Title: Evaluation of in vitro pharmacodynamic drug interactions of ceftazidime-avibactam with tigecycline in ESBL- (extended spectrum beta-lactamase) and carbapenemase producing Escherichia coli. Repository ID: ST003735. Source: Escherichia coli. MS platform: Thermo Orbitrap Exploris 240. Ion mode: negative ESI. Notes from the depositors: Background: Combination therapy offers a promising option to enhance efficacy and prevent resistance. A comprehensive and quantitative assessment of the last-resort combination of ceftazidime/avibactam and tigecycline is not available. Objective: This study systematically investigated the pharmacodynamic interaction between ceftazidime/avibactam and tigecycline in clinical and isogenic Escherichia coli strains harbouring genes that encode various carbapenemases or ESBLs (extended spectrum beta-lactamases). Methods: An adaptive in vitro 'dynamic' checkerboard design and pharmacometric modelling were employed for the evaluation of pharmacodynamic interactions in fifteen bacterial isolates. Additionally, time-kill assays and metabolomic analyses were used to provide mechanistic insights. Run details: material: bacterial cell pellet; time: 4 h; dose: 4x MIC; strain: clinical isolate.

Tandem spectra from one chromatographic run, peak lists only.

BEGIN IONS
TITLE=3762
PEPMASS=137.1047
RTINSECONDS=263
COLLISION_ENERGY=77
137.105 100
60.010 1
57.980 1
51.919 1
END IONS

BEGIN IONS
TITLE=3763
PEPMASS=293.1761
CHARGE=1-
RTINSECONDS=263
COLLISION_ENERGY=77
274.884 3
236.105 52
221.155 100
220.147 45
193.161 4
192.116 7
71.014 7
END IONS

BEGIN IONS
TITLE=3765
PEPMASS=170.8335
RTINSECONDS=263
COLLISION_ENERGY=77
170.833 100
154.069 38
124.995 19
46.909 20
END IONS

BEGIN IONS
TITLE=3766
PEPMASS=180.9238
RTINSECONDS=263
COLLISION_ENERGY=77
180.924 26
163.467 15
114.468 19
114.295 17
89.224 19
83.025 100
62.870 17
44.532 15
END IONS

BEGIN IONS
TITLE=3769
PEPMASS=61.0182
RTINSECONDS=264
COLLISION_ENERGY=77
61.018 100
END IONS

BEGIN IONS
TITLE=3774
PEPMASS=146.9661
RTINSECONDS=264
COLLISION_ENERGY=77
71.050 8
61.988 100
45.994 4
END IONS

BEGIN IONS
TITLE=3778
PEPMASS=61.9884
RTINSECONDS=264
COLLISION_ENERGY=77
61.988 100
45.994 7
END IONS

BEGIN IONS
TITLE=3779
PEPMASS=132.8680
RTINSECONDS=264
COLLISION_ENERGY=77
132.868 100
81.142 2
74.915 2
66.245 2
55.414 2
END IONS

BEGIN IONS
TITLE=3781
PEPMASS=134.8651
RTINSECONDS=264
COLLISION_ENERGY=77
134.866 100
99.926 3
68.045 2
65.002 3
END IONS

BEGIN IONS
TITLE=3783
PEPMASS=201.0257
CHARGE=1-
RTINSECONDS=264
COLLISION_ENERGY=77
201.026 8
102.561 9
82.991 10
77.179 8
75.582 8
59.014 100
END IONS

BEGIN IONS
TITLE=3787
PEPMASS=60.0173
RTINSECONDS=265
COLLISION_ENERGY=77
60.017 100
END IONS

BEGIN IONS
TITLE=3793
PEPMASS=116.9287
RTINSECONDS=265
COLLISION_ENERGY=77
116.929 100
99.926 34
97.563 6
97.554 6
94.809 6
86.815 7
70.461 7
62.485 5
53.603 6
44.957 7
END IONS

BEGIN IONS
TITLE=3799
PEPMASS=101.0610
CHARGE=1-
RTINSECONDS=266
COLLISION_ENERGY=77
101.061 100
88.130 12
END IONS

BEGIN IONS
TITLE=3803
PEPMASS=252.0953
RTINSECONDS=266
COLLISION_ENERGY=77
236.514 20
170.091 100
153.065 28
72.010 25
55.663 20
53.859 20
51.402 21
END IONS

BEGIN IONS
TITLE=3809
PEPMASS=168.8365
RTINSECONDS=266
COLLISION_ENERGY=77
168.837 100
152.062 60
141.445 36
90.591 39
84.945 37
62.740 37
53.627 35
44.330 31
END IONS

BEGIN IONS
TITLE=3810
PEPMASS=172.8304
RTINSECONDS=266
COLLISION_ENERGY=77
172.831 54
154.948 100
END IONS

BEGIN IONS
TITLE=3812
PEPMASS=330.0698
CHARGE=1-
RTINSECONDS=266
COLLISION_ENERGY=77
153.066 66
137.104 92
125.050 66
61.988 100
END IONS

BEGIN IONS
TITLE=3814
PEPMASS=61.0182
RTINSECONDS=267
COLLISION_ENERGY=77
61.018 100
END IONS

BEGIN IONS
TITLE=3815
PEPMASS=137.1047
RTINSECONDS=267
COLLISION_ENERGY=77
137.105 100
111.893 1
END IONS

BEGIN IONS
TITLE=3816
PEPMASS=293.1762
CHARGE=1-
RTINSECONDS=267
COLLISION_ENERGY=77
274.883 4
249.247 3
236.106 59
232.924 3
221.182 4
221.155 100
220.147 62
193.160 5
192.117 5
79.957 3
71.014 6
END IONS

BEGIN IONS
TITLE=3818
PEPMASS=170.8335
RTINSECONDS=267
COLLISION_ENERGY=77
170.833 100
154.070 41
142.933 17
128.090 19
126.918 23
91.030 19
68.955 19
64.922 21
END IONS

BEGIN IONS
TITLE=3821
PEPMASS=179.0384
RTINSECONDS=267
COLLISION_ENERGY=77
143.501 90
109.382 95
108.404 91
79.316 93
74.693 93
65.684 91
52.489 90
42.589 100
END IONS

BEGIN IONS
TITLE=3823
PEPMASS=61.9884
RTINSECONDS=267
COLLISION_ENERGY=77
61.988 100
45.994 7
END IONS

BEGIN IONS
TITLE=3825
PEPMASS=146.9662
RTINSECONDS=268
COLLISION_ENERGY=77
71.050 9
61.988 100
END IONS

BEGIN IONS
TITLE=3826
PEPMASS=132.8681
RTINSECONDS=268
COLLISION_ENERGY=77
132.868 100
112.529 2
94.549 3
65.014 2
61.921 2
53.368 2
END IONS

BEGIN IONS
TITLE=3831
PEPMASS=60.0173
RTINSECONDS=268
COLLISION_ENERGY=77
60.017 100
END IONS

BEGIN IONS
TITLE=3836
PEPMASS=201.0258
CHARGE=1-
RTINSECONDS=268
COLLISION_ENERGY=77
183.940 7
157.038 10
106.027 6
59.014 100
END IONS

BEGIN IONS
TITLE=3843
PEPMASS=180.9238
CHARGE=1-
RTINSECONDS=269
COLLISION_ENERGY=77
180.923 29
128.099 14
83.025 100
41.015 17
END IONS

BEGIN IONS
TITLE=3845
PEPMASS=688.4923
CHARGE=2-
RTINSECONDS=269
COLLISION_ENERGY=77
1285.253 6
1225.832 4
755.479 4
479.837 4
255.233 37
253.217 100
250.692 4
181.662 4
151.075 4
END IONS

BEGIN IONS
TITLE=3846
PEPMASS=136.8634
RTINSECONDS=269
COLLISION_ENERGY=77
136.863 100
90.096 7
74.949 6
55.083 6
END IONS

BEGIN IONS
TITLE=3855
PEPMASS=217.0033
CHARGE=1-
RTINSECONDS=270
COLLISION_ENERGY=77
174.992 12
156.811 13
79.957 25
59.014 100
END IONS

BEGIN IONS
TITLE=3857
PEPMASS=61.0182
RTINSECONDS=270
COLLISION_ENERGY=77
61.018 100
END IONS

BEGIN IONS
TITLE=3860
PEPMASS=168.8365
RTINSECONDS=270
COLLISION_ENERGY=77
168.837 100
152.062 33
66.890 23
45.960 21
END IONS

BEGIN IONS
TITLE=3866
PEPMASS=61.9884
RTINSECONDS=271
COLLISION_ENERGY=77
61.988 100
45.994 7
END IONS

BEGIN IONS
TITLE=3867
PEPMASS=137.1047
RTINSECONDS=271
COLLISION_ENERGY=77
137.105 100
93.046 1
END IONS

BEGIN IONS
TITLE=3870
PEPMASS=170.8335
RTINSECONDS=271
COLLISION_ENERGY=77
170.834 100
154.069 19
137.137 22
134.981 16
119.052 14
END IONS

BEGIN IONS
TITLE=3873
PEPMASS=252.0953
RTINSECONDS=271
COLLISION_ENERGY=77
170.093 100
167.113 28
153.066 38
83.613 24
76.358 23
60.110 23
END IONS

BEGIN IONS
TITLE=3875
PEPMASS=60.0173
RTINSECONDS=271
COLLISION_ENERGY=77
60.017 100
END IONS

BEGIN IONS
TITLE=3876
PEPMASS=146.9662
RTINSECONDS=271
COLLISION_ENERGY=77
71.051 6
61.988 100
45.994 4
END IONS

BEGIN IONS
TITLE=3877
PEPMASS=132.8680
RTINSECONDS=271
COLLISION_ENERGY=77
132.868 100
83.974 2
66.985 2
61.320 1
45.567 1
END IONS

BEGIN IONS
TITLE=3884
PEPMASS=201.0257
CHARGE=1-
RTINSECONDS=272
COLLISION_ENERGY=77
201.026 10
171.978 4
157.036 5
59.014 100
48.956 4
END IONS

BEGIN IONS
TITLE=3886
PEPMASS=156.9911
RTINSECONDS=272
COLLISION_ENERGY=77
117.368 9
112.923 11
108.258 9
80.648 10
73.450 9
59.014 100
42.228 8
END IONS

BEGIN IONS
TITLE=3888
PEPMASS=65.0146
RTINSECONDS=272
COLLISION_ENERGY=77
65.015 100
53.116 3
END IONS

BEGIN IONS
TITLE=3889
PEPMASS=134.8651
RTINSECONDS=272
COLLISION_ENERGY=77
134.866 100
92.027 2
53.897 2
END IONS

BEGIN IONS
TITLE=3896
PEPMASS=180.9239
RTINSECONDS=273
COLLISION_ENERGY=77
112.923 15
95.436 14
83.025 100
66.134 11
62.293 12
END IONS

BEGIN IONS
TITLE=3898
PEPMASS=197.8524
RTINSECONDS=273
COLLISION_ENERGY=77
136.031 9
99.219 11
81.838 9
65.494 10
64.735 9
61.989 100
END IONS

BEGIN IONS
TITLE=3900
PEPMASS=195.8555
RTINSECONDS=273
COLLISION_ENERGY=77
169.194 12
64.786 11
61.988 100
57.798 11
53.185 12
50.272 14
48.399 11
END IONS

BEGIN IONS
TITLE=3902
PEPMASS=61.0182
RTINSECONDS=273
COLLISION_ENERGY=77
61.018 100
END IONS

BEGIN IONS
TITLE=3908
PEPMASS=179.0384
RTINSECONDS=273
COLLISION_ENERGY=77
118.302 97
94.220 98
93.484 94
92.114 88
91.319 99
51.336 100
40.765 81
END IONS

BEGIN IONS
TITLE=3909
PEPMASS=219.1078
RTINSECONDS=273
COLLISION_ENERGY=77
137.105 100
98.098 10
END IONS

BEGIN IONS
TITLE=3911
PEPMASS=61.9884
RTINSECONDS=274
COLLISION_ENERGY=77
61.988 100
45.994 7
END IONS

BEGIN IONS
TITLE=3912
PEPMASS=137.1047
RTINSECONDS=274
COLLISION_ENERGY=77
137.105 100
90.096 1
86.963 1
74.969 1
END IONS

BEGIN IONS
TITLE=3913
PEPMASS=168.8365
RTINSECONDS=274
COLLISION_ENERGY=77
168.837 100
152.063 27
49.945 12
END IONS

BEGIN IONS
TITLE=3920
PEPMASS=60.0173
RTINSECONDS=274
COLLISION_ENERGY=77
60.017 100
END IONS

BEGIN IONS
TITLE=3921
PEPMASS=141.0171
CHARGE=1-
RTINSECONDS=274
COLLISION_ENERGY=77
59.014 100
END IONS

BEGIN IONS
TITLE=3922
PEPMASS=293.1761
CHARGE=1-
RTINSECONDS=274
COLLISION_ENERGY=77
293.179 5
236.106 63
221.183 5
221.155 100
220.147 45
193.159 4
192.116 5
103.902 3
71.014 3
END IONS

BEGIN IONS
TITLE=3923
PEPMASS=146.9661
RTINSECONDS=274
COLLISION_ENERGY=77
71.050 6
61.988 100
45.994 5
END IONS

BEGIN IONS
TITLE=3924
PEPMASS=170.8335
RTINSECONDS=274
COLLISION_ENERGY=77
170.834 100
154.069 15
72.548 11
END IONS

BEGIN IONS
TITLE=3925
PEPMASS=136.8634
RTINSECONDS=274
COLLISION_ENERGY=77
136.863 100
93.046 7
90.096 5
71.886 5
END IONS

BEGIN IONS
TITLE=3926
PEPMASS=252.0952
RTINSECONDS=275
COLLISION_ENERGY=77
209.816 28
170.092 100
153.066 81
121.121 28
END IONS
